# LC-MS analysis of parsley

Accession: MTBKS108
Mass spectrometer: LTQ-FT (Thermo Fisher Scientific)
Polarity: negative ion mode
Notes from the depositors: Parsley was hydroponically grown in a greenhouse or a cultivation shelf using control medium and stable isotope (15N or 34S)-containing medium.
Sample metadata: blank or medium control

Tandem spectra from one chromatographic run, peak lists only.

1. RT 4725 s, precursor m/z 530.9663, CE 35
m=268.9380 i=41
m=281.1523 i=87
m=331.0502 i=91
m=434.3759 i=64
m=463.4653 i=45
m=471.4332 i=52
m=501.2456 i=100
m=503.1439 i=56
m=512.6022 i=48
m=513.5439 i=93

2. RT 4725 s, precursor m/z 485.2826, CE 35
m=280.1568 i=30
m=281.2003 i=22
m=422.4441 i=27
m=428.4439 i=24
m=429.3554 i=27
m=430.4521 i=25
m=440.1352 i=19
m=469.0147 i=13
m=470.3996 i=100
m=471.4810 i=56

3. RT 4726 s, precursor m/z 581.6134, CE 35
m=219.0104 i=22
m=281.0060 i=100
m=331.0736 i=32
m=381.0589 i=45
m=430.9426 i=20
m=502.1004 i=19
m=533.1923 i=45
m=534.9933 i=76
m=537.3897 i=21
m=563.3029 i=21

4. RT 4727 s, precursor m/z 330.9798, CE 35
m=180.9479 i=10
m=271.1176 i=4
m=285.0671 i=2
m=287.1772 i=3
m=291.1873 i=2
m=313.3643 i=100

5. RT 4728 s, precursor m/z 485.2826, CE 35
m=280.2155 i=51
m=413.2808 i=8
m=421.3540 i=41
m=422.3474 i=13
m=428.2666 i=26
m=429.2909 i=39
m=467.3633 i=7
m=469.3347 i=100
m=470.3430 i=69
m=471.3822 i=14

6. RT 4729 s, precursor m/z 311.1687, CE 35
m=170.0511 i=2
m=182.9435 i=100
m=184.0579 i=11
m=197.0422 i=6
m=211.1459 i=3
m=225.0535 i=4
m=247.2020 i=5
m=267.1348 i=10
m=293.2557 i=24

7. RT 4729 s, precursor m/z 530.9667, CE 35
m=168.8015 i=32
m=268.9794 i=24
m=281.0900 i=100
m=331.0297 i=57
m=380.9567 i=55
m=402.0463 i=29
m=434.2128 i=50
m=494.4647 i=25
m=503.1134 i=29
m=510.9289 i=26

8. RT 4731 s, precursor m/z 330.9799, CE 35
m=181.0219 i=6
m=184.1454 i=3
m=285.1804 i=4
m=287.2794 i=3
m=313.2024 i=100

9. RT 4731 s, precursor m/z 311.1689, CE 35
m=170.0938 i=4
m=182.9682 i=100
m=184.0613 i=9
m=197.0278 i=5
m=198.1294 i=4
m=225.2033 i=4
m=226.0708 i=3
m=247.2561 i=7
m=267.1534 i=10
m=292.7350 i=4

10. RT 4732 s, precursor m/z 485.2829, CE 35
m=280.1982 i=29
m=281.2077 i=20
m=422.4587 i=38
m=428.2165 i=13
m=429.2330 i=25
m=430.4084 i=21
m=468.2383 i=16
m=469.2681 i=25
m=470.3182 i=100
m=471.3762 i=42

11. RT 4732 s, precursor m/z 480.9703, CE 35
m=168.9369 i=43
m=219.0425 i=61
m=281.0041 i=69
m=331.1430 i=100
m=384.0870 i=25
m=420.6646 i=38
m=437.0586 i=66
m=460.8703 i=29
m=462.9079 i=97
m=464.5175 i=46

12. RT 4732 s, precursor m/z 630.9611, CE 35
m=281.1789 i=38
m=331.1204 i=100
m=524.8757 i=41
m=534.0615 i=36
m=535.2914 i=43
m=584.8966 i=37
m=595.5406 i=34
m=609.0385 i=36
m=612.3104 i=69
m=613.2784 i=33

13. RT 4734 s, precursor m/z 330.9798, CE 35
m=181.0506 i=8
m=285.1587 i=3
m=286.2928 i=4
m=312.2913 i=12
m=313.2879 i=100
m=315.1728 i=3

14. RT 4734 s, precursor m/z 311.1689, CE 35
m=170.0769 i=5
m=183.0541 i=100
m=183.9881 i=8
m=196.9937 i=5
m=197.9362 i=3
m=239.1360 i=4
m=247.3122 i=4
m=267.1941 i=9
m=293.0998 i=17

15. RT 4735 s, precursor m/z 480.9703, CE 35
m=245.1511 i=29
m=281.0050 i=99
m=331.0879 i=79
m=337.2466 i=19
m=435.3718 i=41
m=436.4774 i=31
m=437.3969 i=30
m=445.3966 i=27
m=462.2332 i=100
m=463.3022 i=89

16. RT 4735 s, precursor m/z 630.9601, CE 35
m=430.9496 i=48
m=485.4485 i=54
m=570.2967 i=79
m=581.3356 i=45
m=585.3405 i=44
m=586.9960 i=36
m=587.7990 i=46
m=592.7862 i=37
m=610.9872 i=62
m=612.7748 i=100

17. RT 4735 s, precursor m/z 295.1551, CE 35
m=207.2339 i=49
m=211.2644 i=2
m=251.2408 i=100
m=259.0633 i=3
m=277.1100 i=27
m=279.0674 i=23

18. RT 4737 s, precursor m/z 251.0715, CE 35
m=136.9799 i=64
m=151.1205 i=16
m=153.1183 i=15
m=165.0580 i=38
m=166.0128 i=20
m=194.1453 i=52
m=207.0935 i=100
m=208.2103 i=22
m=223.1772 i=65
m=233.2021 i=51

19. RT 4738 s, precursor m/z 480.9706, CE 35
m=280.9931 i=100
m=331.1702 i=61
m=423.2557 i=20
m=435.0454 i=20
m=436.3800 i=40
m=437.2583 i=20
m=445.2377 i=39
m=450.8792 i=24
m=462.6706 i=44
m=463.4610 i=72

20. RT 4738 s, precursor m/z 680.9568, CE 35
m=218.8921 i=33
m=269.3132 i=35
m=480.9410 i=66
m=601.0510 i=77
m=619.2611 i=58
m=634.6751 i=100
m=636.6850 i=42
m=649.2230 i=38
m=661.0049 i=44
m=662.6164 i=55

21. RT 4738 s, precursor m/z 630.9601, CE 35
m=281.0291 i=100
m=347.3961 i=13
m=381.0327 i=27
m=485.3763 i=27
m=561.0069 i=13
m=568.5958 i=13
m=586.3764 i=38
m=587.3267 i=13
m=612.5637 i=27
m=613.2360 i=20

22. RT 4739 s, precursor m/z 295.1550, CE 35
m=195.0827 i=2
m=251.1451 i=100
m=277.2444 i=25
m=279.1978 i=25

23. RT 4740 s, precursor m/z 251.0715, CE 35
m=137.1073 i=81
m=151.0760 i=23
m=153.0679 i=38
m=165.1398 i=45
m=165.9914 i=14
m=194.1304 i=76
m=204.9324 i=12
m=207.1059 i=100
m=223.1118 i=90
m=233.0208 i=58

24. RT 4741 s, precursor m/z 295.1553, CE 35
m=207.1718 i=37
m=251.1332 i=100
m=277.1652 i=20
m=279.1898 i=19

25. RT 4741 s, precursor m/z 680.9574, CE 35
m=281.0739 i=68
m=318.6862 i=28
m=331.1265 i=39
m=381.2889 i=58
m=431.0369 i=100
m=585.3278 i=28
m=616.9336 i=27
m=618.0773 i=38
m=634.7303 i=40
m=671.2043 i=39

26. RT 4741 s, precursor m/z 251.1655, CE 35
m=137.0799 i=100
m=151.1069 i=27
m=153.0610 i=8
m=165.0154 i=72
m=166.0907 i=21
m=194.0454 i=59
m=207.2253 i=93
m=209.1732 i=11
m=223.2643 i=100
m=233.2147 i=68

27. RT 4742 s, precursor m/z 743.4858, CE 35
m=279.3425 i=5
m=415.2077 i=3
m=417.3773 i=2
m=507.4188 i=15
m=508.3585 i=24
m=509.3706 i=22
m=681.0005 i=100
m=699.0052 i=4
m=726.8297 i=2

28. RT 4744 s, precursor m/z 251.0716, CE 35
m=137.0569 i=88
m=139.1337 i=6
m=151.1564 i=19
m=152.9689 i=10
m=165.1478 i=48
m=194.0874 i=51
m=207.1214 i=89
m=207.9862 i=7
m=223.1779 i=100
m=233.2277 i=34

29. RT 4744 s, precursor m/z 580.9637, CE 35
m=281.0823 i=100
m=331.0754 i=98
m=381.1367 i=53
m=530.0729 i=32
m=536.2227 i=43
m=537.3558 i=29
m=543.1745 i=30
m=544.3287 i=39
m=562.1955 i=28
m=563.3987 i=57

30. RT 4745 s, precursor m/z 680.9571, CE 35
m=331.1304 i=85
m=381.2314 i=64
m=427.3831 i=73
m=431.0417 i=81
m=613.1163 i=47
m=634.1617 i=80
m=637.1933 i=100
m=657.4982 i=50
m=662.3257 i=51
m=663.3343 i=57

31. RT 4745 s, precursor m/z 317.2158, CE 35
m=270.9332 i=3
m=299.1668 i=100
m=301.3247 i=2

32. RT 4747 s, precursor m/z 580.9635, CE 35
m=281.1232 i=60
m=331.1467 i=100
m=359.1981 i=55
m=381.0618 i=84
m=519.5553 i=33
m=534.2153 i=40
m=535.7245 i=36
m=537.9723 i=67
m=551.9277 i=37
m=562.4600 i=38

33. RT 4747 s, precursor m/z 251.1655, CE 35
m=137.0952 i=79
m=151.1344 i=27
m=153.0287 i=34
m=165.1193 i=47
m=166.1442 i=23
m=194.1482 i=54
m=195.1387 i=14
m=207.0596 i=87
m=223.0864 i=100
m=233.1651 i=56

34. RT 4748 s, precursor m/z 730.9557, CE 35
m=280.9795 i=91
m=282.0499 i=51
m=381.2471 i=71
m=469.6708 i=100
m=486.5255 i=70
m=625.7251 i=54
m=644.0797 i=50
m=662.1702 i=48
m=695.5140 i=58
m=712.3046 i=86

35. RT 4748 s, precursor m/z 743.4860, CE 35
m=255.1758 i=3
m=413.1428 i=2
m=507.3578 i=11
m=508.4113 i=16
m=509.3540 i=17
m=681.0539 i=100
m=699.2473 i=5
m=701.0584 i=4
m=721.6795 i=4
m=725.9673 i=3

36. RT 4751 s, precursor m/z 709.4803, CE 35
m=279.2996 i=100
m=280.3213 i=44
m=447.3920 i=10
m=448.4274 i=5
m=465.7504 i=2
m=674.1410 i=3
m=691.9640 i=3

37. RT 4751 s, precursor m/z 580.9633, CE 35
m=219.0143 i=54
m=281.0478 i=84
m=330.9968 i=81
m=381.1160 i=100
m=497.0237 i=46
m=534.5635 i=99
m=536.7476 i=54
m=537.5694 i=58
m=563.3438 i=47
m=571.9800 i=37

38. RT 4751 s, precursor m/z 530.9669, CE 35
m=268.9988 i=54
m=281.0385 i=100
m=282.2886 i=22
m=331.0789 i=32
m=433.1764 i=24
m=434.3463 i=40
m=459.2549 i=24
m=471.3148 i=37
m=494.3286 i=74
m=512.3107 i=77

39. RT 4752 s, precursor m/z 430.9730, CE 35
m=168.8898 i=25
m=280.9930 i=68
m=343.9770 i=18
m=356.0831 i=19
m=384.7112 i=24
m=386.4672 i=22
m=411.0349 i=17
m=412.0172 i=65
m=413.1483 i=100
m=415.2851 i=29

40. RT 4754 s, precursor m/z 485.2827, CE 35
m=280.2184 i=53
m=413.3199 i=9
m=421.3820 i=39
m=422.4883 i=11
m=427.3145 i=8
m=428.2884 i=23
m=429.2914 i=37
m=469.3061 i=100
m=470.3252 i=68
m=471.3426 i=11

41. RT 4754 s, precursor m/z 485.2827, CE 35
m=280.2185 i=34
m=281.2437 i=17
m=421.3926 i=16
m=422.3576 i=29
m=428.4983 i=19
m=429.3758 i=26
m=430.4362 i=28
m=469.1240 i=29
m=470.3215 i=100
m=471.3217 i=40

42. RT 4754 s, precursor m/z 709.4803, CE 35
m=279.2160 i=100
m=280.3173 i=36
m=447.2295 i=15
m=663.6692 i=3
m=664.4333 i=3
m=668.2586 i=3
m=692.1164 i=2
m=693.6439 i=3

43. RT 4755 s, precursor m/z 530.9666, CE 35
m=281.2169 i=100
m=330.9933 i=39
m=471.4130 i=50
m=479.4379 i=40
m=484.3524 i=48
m=486.1332 i=30
m=493.9767 i=49
m=510.9130 i=35
m=512.2407 i=39
m=513.5092 i=41

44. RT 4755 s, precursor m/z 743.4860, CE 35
m=255.2828 i=4
m=484.3687 i=3
m=507.4976 i=11
m=508.3501 i=28
m=509.3992 i=16
m=680.9510 i=100
m=700.9186 i=3
m=723.2343 i=2
m=725.0411 i=3
m=726.9193 i=3

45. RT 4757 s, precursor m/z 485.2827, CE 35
m=280.1451 i=44
m=281.1476 i=8
m=421.3282 i=46
m=422.3954 i=13
m=427.3379 i=8
m=428.2640 i=22
m=429.2998 i=36
m=469.2820 i=100
m=470.3454 i=63
m=471.3561 i=10

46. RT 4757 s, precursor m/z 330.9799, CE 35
m=180.9720 i=5
m=271.0816 i=3
m=285.1085 i=3
m=302.3395 i=3
m=312.1649 i=8
m=313.2578 i=100

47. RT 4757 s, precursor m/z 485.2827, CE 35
m=280.1379 i=29
m=281.1849 i=20
m=421.4052 i=14
m=422.3594 i=29
m=428.3576 i=14
m=429.3618 i=27
m=430.3225 i=26
m=469.3128 i=23
m=470.3364 i=100
m=471.3292 i=42

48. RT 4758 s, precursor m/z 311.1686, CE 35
m=170.0463 i=4
m=182.9624 i=100
m=184.0696 i=10
m=197.1019 i=4
m=211.1737 i=3
m=239.2735 i=3
m=247.2514 i=4
m=254.2067 i=3
m=267.2674 i=5
m=293.2548 i=17

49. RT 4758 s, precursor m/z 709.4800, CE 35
m=279.3348 i=100
m=280.3401 i=28
m=447.2669 i=13
m=448.3921 i=3
m=664.0877 i=2
m=692.7766 i=3

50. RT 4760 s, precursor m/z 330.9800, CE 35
m=181.1847 i=3
m=235.1263 i=3
m=271.2676 i=3
m=273.1915 i=3
m=284.0250 i=2
m=285.0545 i=5
m=286.0552 i=3
m=287.0914 i=6
m=313.2790 i=100
m=315.3486 i=5

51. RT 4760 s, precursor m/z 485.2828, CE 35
m=280.2352 i=20
m=281.1850 i=21
m=422.4302 i=38
m=429.4060 i=25
m=430.3422 i=24
m=456.3247 i=7
m=468.4499 i=8
m=469.2797 i=15
m=470.3229 i=100
m=471.4158 i=41

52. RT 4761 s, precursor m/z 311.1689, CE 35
m=182.9659 i=100
m=184.0258 i=8
m=197.0530 i=5
m=225.2343 i=3
m=226.0113 i=3
m=240.0865 i=2
m=247.2566 i=3
m=254.2415 i=3
m=264.9552 i=2
m=293.3382 i=17

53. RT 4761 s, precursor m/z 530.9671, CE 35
m=218.9573 i=53
m=269.1177 i=53
m=281.0897 i=100
m=381.0483 i=36
m=434.2851 i=37
m=485.0927 i=48
m=494.1207 i=31
m=495.2662 i=32
m=512.3062 i=48
m=513.5087 i=70

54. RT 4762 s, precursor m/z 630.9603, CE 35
m=280.8670 i=100
m=412.3984 i=31
m=430.9269 i=81
m=443.2393 i=41
m=464.1092 i=40
m=470.2867 i=27
m=472.0277 i=29
m=586.4383 i=36
m=593.7878 i=52
m=595.6527 i=80

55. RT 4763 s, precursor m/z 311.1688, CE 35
m=182.9444 i=100
m=184.0531 i=5
m=197.0975 i=6
m=225.1630 i=2
m=226.0960 i=3
m=247.2746 i=6
m=267.2078 i=6
m=293.2922 i=18

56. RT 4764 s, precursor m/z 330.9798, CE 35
m=181.0904 i=3
m=271.2741 i=4
m=286.1516 i=3
m=287.1769 i=3
m=302.3037 i=2
m=303.2818 i=3
m=312.2722 i=16
m=313.2639 i=100

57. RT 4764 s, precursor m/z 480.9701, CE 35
m=169.0515 i=28
m=244.9949 i=21
m=281.0127 i=100
m=331.1099 i=19
m=421.2318 i=12
m=434.2105 i=41
m=436.5129 i=15
m=437.3485 i=61
m=444.4660 i=13
m=462.4263 i=23

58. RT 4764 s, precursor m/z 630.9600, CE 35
m=280.9484 i=100
m=330.3684 i=28
m=331.0823 i=25
m=381.2034 i=43
m=431.1389 i=34
m=431.9492 i=32
m=485.4020 i=98
m=532.4732 i=31
m=608.5087 i=45
m=612.8549 i=83

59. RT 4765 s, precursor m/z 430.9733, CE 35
m=280.8954 i=52
m=339.3845 i=34
m=369.4000 i=29
m=387.0632 i=91
m=389.1585 i=31
m=395.4705 i=34
m=412.3250 i=100
m=413.3369 i=33
m=414.1145 i=85
m=415.1373 i=40

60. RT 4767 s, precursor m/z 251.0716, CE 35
m=137.0236 i=30
m=165.0666 i=41
m=166.1431 i=21
m=179.0137 i=16
m=193.9840 i=46
m=208.2667 i=25
m=209.1261 i=32
m=222.1075 i=51
m=223.1561 i=100
m=233.1160 i=50

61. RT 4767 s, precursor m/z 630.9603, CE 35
m=331.1425 i=80
m=380.9924 i=64
m=386.0643 i=42
m=485.2731 i=74
m=555.4702 i=29
m=583.9836 i=43
m=587.1699 i=100
m=602.4438 i=37
m=612.4648 i=56
m=613.2015 i=38

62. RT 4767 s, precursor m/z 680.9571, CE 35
m=281.0547 i=100
m=381.2179 i=77
m=431.2173 i=64
m=481.1931 i=75
m=518.5895 i=65
m=633.9114 i=52
m=637.0388 i=73
m=661.2565 i=48
m=662.2673 i=92
m=663.3670 i=66

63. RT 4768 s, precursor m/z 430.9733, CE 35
m=168.9870 i=63
m=281.2133 i=76
m=372.4034 i=31
m=386.3309 i=61
m=387.0870 i=42
m=402.7002 i=27
m=412.2856 i=85
m=413.1029 i=100
m=414.0224 i=41
m=415.1847 i=35

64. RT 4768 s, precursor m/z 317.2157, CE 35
m=299.2300 i=100
m=301.1887 i=2

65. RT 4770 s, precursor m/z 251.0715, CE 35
m=137.0124 i=16
m=165.1404 i=12
m=191.0405 i=20
m=207.1606 i=100
m=208.0380 i=19
m=222.2272 i=35
m=222.9934 i=76
m=233.1516 i=36
m=235.1663 i=19
m=242.1453 i=12

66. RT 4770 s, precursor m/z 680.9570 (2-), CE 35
m=255.2375 i=54
m=280.1870 i=100
m=281.2699 i=94
m=331.0643 i=66
m=417.0713 i=57
m=634.1848 i=91
m=634.9744 i=86
m=644.0687 i=57
m=661.7949 i=94
m=663.2867 i=50

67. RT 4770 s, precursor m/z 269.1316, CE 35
m=129.0153 i=5
m=153.0793 i=5
m=177.1694 i=6
m=181.2233 i=10
m=204.1675 i=13
m=207.0686 i=19
m=211.1071 i=6
m=225.2614 i=67
m=248.7634 i=9
m=251.1541 i=100

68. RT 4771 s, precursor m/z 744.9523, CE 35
m=255.3153 i=8
m=277.3137 i=3
m=414.3765 i=3
m=484.4702 i=3
m=507.3544 i=76
m=508.3876 i=100
m=509.5287 i=6
m=680.9871 i=58
m=721.6251 i=4
m=725.1494 i=7

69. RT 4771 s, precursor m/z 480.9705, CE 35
m=168.9910 i=20
m=245.0508 i=44
m=280.9489 i=100
m=331.1531 i=98
m=349.3093 i=18
m=436.8470 i=27
m=437.4877 i=70
m=462.7696 i=79
m=463.4804 i=85
m=464.4367 i=27

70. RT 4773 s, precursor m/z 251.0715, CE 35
m=96.9772 i=23
m=183.1402 i=10
m=194.0960 i=25
m=207.1534 i=100
m=207.9845 i=13
m=208.9492 i=15
m=223.2071 i=63
m=232.8963 i=99
m=235.0183 i=12
m=235.8493 i=11

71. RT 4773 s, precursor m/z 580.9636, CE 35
m=281.0268 i=70
m=318.9666 i=50
m=331.2020 i=67
m=381.1083 i=67
m=481.2068 i=38
m=495.2987 i=29
m=534.2515 i=26
m=537.1780 i=100
m=562.4407 i=84
m=563.6600 i=35

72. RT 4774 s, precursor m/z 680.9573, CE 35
m=219.1526 i=98
m=381.3297 i=48
m=382.0056 i=62
m=419.1742 i=45
m=431.0933 i=59
m=552.5490 i=84
m=586.9991 i=41
m=636.6531 i=53
m=644.0776 i=100
m=666.4574 i=40

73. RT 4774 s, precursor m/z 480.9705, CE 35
m=281.0160 i=100
m=324.1824 i=26
m=331.0869 i=55
m=421.9143 i=32
m=434.2283 i=40
m=435.2642 i=42
m=437.2894 i=66
m=460.9551 i=37
m=462.3714 i=43
m=463.1485 i=40

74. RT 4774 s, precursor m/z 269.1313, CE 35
m=181.1913 i=11
m=206.9624 i=8
m=211.1296 i=19
m=224.1864 i=11
m=225.2607 i=49
m=227.0651 i=13
m=239.1489 i=7
m=240.9831 i=12
m=251.1049 i=100
m=253.1750 i=8

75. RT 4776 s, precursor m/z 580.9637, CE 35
m=240.9933 i=24
m=281.0684 i=32
m=330.9883 i=65
m=381.1734 i=100
m=486.2863 i=32
m=516.5819 i=23
m=521.1696 i=23
m=535.2154 i=37
m=558.4661 i=23
m=562.6472 i=37

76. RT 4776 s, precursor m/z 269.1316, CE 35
m=98.9110 i=5
m=138.9181 i=6
m=171.0791 i=4
m=196.9763 i=7
m=207.1778 i=24
m=211.1214 i=8
m=222.9172 i=11
m=225.1413 i=25
m=250.9296 i=100
m=252.8176 i=4

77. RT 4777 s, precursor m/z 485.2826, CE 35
m=280.3399 i=17
m=281.2242 i=27
m=430.4223 i=19
m=431.4455 i=29
m=441.1868 i=9
m=451.4817 i=12
m=469.1497 i=13
m=470.1881 i=28
m=471.3650 i=100
m=472.4054 i=26

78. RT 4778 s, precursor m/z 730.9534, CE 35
m=280.9269 i=54
m=431.0531 i=52
m=603.1686 i=29
m=648.1723 i=50
m=671.7204 i=20
m=683.8376 i=36
m=687.0693 i=41
m=711.2541 i=36
m=712.3742 i=100
m=713.3607 i=66

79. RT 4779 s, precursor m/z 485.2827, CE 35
m=280.1618 i=45
m=413.2789 i=7
m=421.3601 i=39
m=422.5083 i=11
m=428.2966 i=26
m=429.3495 i=29
m=455.2222 i=6
m=469.3117 i=100
m=470.3421 i=64
m=471.4295 i=8

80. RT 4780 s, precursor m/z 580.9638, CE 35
m=281.0092 i=68
m=318.8689 i=38
m=331.2130 i=100
m=381.1111 i=62
m=484.3042 i=33
m=512.0846 i=59
m=513.4720 i=28
m=536.8942 i=74
m=537.6277 i=54
m=561.4590 i=30

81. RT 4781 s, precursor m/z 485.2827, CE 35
m=281.2422 i=30
m=429.3080 i=25
m=430.3424 i=41
m=431.4157 i=21
m=441.2679 i=12
m=467.0007 i=10
m=469.2470 i=31
m=470.2717 i=29
m=471.2908 i=100
m=472.3838 i=36

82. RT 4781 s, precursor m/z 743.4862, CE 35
m=279.2244 i=5
m=416.2697 i=4
m=507.4921 i=16
m=508.4174 i=25
m=509.4395 i=13
m=678.0043 i=3
m=681.0093 i=100
m=722.3320 i=3
m=725.3940 i=6
m=727.4932 i=3

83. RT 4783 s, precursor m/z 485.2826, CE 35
m=280.1401 i=46
m=413.2904 i=7
m=421.4435 i=47
m=422.4128 i=12
m=428.3165 i=24
m=429.2781 i=35
m=430.3313 i=9
m=469.3147 i=100
m=470.2787 i=65
m=471.2956 i=9

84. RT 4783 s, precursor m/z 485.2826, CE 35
m=280.0924 i=37
m=281.1499 i=20
m=421.3871 i=15
m=422.3965 i=44
m=428.2381 i=15
m=429.2780 i=36
m=430.3380 i=26
m=469.3192 i=27
m=470.3016 i=100
m=471.3451 i=48

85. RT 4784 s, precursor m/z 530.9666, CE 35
m=231.1678 i=34
m=331.0336 i=100
m=381.0563 i=20
m=434.3215 i=22
m=435.4327 i=19
m=486.3564 i=31
m=487.4896 i=45
m=496.2293 i=26
m=512.2958 i=33
m=513.2516 i=53

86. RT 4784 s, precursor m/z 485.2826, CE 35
m=280.1510 i=13
m=281.1838 i=14
m=282.2280 i=13
m=423.5116 i=31
m=430.3367 i=31
m=431.3002 i=29
m=469.3490 i=15
m=470.5357 i=17
m=471.2849 i=100
m=472.3817 i=49

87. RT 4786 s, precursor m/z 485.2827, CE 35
m=280.1615 i=46
m=421.3731 i=44
m=422.4605 i=8
m=427.2093 i=6
m=428.4245 i=28
m=429.3525 i=29
m=455.2981 i=6
m=469.3565 i=100
m=470.2923 i=56
m=471.2973 i=9

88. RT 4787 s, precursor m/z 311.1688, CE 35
m=170.0653 i=3
m=182.9918 i=100
m=184.0345 i=10
m=197.0959 i=7
m=225.1277 i=4
m=226.1226 i=2
m=239.3020 i=3
m=247.2267 i=6
m=267.1974 i=5
m=293.2119 i=26

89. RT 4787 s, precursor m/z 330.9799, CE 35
m=285.0253 i=4
m=286.3302 i=5
m=287.1690 i=4
m=312.3596 i=12
m=313.3231 i=100

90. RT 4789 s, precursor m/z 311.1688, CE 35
m=170.0764 i=4
m=183.0614 i=100
m=184.0589 i=11
m=196.9947 i=9
m=239.2292 i=4
m=247.2717 i=7
m=249.2083 i=5
m=267.1098 i=7
m=283.2236 i=3
m=293.2856 i=25

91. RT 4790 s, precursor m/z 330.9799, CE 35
m=181.0757 i=2
m=285.1077 i=7
m=287.1912 i=4
m=296.1652 i=3
m=311.0109 i=3
m=312.0971 i=5
m=313.3564 i=100

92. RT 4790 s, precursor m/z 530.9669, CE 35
m=268.8914 i=25
m=281.0504 i=65
m=330.9841 i=100
m=381.0458 i=16
m=434.9397 i=16
m=484.5185 i=14
m=487.1932 i=14
m=493.2391 i=29
m=495.2548 i=20
m=512.3511 i=14

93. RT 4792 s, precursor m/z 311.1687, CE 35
m=170.0781 i=3
m=183.0338 i=100
m=184.0582 i=9
m=197.0976 i=4
m=212.1375 i=2
m=225.1370 i=4
m=226.0779 i=3
m=253.2825 i=2
m=267.2819 i=7
m=293.1700 i=23

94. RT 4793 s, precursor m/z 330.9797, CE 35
m=257.2311 i=3
m=271.1193 i=3
m=285.2050 i=3
m=287.3341 i=10
m=303.7064 i=3
m=312.2664 i=7
m=313.3388 i=100

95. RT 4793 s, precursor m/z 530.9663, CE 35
m=269.2066 i=14
m=281.0863 i=100
m=300.9814 i=14
m=330.8948 i=75
m=381.1980 i=16
m=434.3654 i=30
m=487.3984 i=15
m=494.2032 i=25
m=497.3354 i=18
m=513.2243 i=51

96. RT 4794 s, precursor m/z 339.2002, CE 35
m=169.8745 i=14
m=183.0110 i=100
m=184.1211 i=12
m=196.9745 i=7
m=225.0464 i=6
m=239.1747 i=5
m=275.3238 i=9
m=295.1436 i=33
m=321.2413 i=63
m=323.2068 i=7

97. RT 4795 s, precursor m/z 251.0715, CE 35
m=79.9404 i=6
m=146.0666 i=6
m=191.0209 i=10
m=194.1704 i=10
m=206.9575 i=100
m=209.1542 i=29
m=221.9152 i=7
m=223.1040 i=35
m=223.9964 i=7
m=233.2478 i=24

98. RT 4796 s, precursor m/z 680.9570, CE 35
m=331.1096 i=85
m=349.2999 i=78
m=381.1595 i=47
m=430.9805 i=100
m=466.5707 i=74
m=481.0250 i=75
m=575.1623 i=51
m=637.5119 i=79
m=644.3585 i=72
m=653.0574 i=46

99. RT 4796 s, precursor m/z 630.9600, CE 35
m=319.1721 i=35
m=331.1808 i=47
m=380.8491 i=28
m=430.4702 i=32
m=439.1232 i=22
m=485.4466 i=100
m=545.5551 i=23
m=584.9991 i=71
m=587.3246 i=88
m=613.0268 i=42

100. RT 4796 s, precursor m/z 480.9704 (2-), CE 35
m=168.9516 i=31
m=219.1598 i=29
m=241.8883 i=53
m=280.9425 i=100
m=407.3493 i=35
m=413.2573 i=33
m=419.2987 i=84
m=436.9007 i=99
m=463.1047 i=29
m=464.5639 i=35

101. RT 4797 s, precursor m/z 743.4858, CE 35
m=278.1488 i=6
m=279.2515 i=4
m=507.3112 i=20
m=508.4457 i=27
m=509.2861 i=20
m=680.9124 i=100
m=699.1505 i=5
m=701.0948 i=5
m=725.0029 i=7
m=727.2327 i=8

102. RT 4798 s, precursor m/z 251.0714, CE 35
m=155.1648 i=6
m=160.9768 i=17
m=203.0636 i=17
m=206.1102 i=22
m=207.0773 i=100
m=208.1164 i=21
m=209.1576 i=6
m=222.2161 i=31
m=223.0504 i=44
m=233.2020 i=35

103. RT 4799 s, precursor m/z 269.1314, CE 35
m=209.2046 i=11
m=210.9644 i=8
m=213.0618 i=3
m=223.0831 i=7
m=225.2652 i=100
m=227.0693 i=10
m=232.9414 i=5
m=249.1063 i=9
m=250.8094 i=34

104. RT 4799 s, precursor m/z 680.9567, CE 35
m=281.0759 i=47
m=331.1664 i=43
m=381.1843 i=62
m=431.0829 i=48
m=481.1582 i=40
m=607.6268 i=35
m=618.8879 i=35
m=634.2888 i=91
m=662.3839 i=100
m=666.3416 i=33

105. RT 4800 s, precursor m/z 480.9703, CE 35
m=167.0667 i=29
m=218.9890 i=25
m=281.0150 i=100
m=330.9115 i=37
m=340.7519 i=23
m=419.4686 i=23
m=421.2269 i=23
m=435.3890 i=27
m=437.3899 i=40
m=463.2364 i=83

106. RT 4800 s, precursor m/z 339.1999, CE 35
m=169.9979 i=5
m=182.9797 i=100
m=184.0599 i=8
m=197.0423 i=7
m=198.0355 i=5
m=267.3032 i=3
m=275.3159 i=4
m=295.1855 i=15
m=321.2409 i=54
m=323.1834 i=4

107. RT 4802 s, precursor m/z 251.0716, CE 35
m=125.1491 i=16
m=136.9263 i=22
m=170.9516 i=11
m=179.1095 i=17
m=194.1182 i=28
m=195.1314 i=12
m=207.1907 i=100
m=222.1743 i=20
m=223.1163 i=70
m=233.1441 i=22

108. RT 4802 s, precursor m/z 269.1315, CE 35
m=181.1125 i=12
m=182.0447 i=8
m=188.9960 i=8
m=207.1693 i=8
m=223.0451 i=11
m=225.0266 i=40
m=226.9099 i=11
m=241.1260 i=9
m=250.2128 i=11
m=251.2749 i=100

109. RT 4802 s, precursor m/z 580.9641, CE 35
m=280.9693 i=42
m=331.0974 i=85
m=381.0289 i=61
m=521.5380 i=45
m=535.3683 i=100
m=536.4752 i=41
m=537.6030 i=51
m=544.6647 i=42
m=561.7692 i=47
m=563.3875 i=60

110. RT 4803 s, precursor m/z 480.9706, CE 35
m=169.0239 i=44
m=218.9354 i=57
m=281.0894 i=54
m=331.1052 i=98
m=419.4303 i=30
m=437.4079 i=100
m=460.9049 i=44
m=462.4537 i=68
m=463.4128 i=62
m=464.3654 i=40

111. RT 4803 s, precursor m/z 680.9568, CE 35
m=275.1686 i=57
m=280.9823 i=37
m=310.2648 i=39
m=576.3144 i=33
m=584.3829 i=52
m=593.2346 i=45
m=600.9333 i=64
m=652.0604 i=35
m=662.6335 i=100
m=665.7643 i=41

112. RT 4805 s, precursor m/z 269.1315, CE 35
m=181.0209 i=16
m=200.9736 i=14
m=207.1707 i=9
m=211.1425 i=12
m=223.2386 i=26
m=224.2855 i=9
m=225.0889 i=100
m=226.2286 i=10
m=241.1960 i=28
m=253.2437 i=14

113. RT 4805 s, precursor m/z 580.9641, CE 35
m=280.9942 i=90
m=319.0012 i=40
m=381.1176 i=78
m=479.3810 i=44
m=497.0727 i=51
m=535.2642 i=33
m=536.7404 i=100
m=537.5792 i=25
m=562.1124 i=93
m=563.2197 i=55

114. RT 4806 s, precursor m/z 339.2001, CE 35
m=170.0241 i=8
m=182.9803 i=100
m=184.0111 i=6
m=197.0871 i=8
m=198.1739 i=5
m=225.1826 i=5
m=293.0757 i=6
m=295.2880 i=24
m=321.2275 i=53
m=323.3465 i=11

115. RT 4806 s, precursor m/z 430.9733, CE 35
m=168.9460 i=31
m=281.1518 i=20
m=339.2106 i=19
m=384.0923 i=27
m=385.3063 i=34
m=386.3716 i=65
m=395.2831 i=38
m=412.1950 i=96
m=413.4129 i=100
m=415.1433 i=34

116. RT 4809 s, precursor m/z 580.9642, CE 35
m=280.9918 i=100
m=331.1122 i=95
m=380.9800 i=58
m=382.3778 i=49
m=436.9315 i=36
m=534.9954 i=41
m=537.5537 i=56
m=545.4775 i=43
m=562.2692 i=70
m=563.6141 i=67

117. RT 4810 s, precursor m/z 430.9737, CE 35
m=176.7917 i=30
m=281.0034 i=66
m=363.2437 i=28
m=385.3169 i=37
m=386.2869 i=41
m=395.2390 i=22
m=409.9378 i=49
m=412.2519 i=100
m=413.4018 i=66
m=415.1778 i=35

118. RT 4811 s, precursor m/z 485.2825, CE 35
m=280.1325 i=51
m=413.2032 i=8
m=421.3856 i=45
m=422.4082 i=11
m=428.3042 i=26
m=429.2386 i=37
m=430.2967 i=8
m=469.3192 i=100
m=470.2834 i=63
m=471.3966 i=8
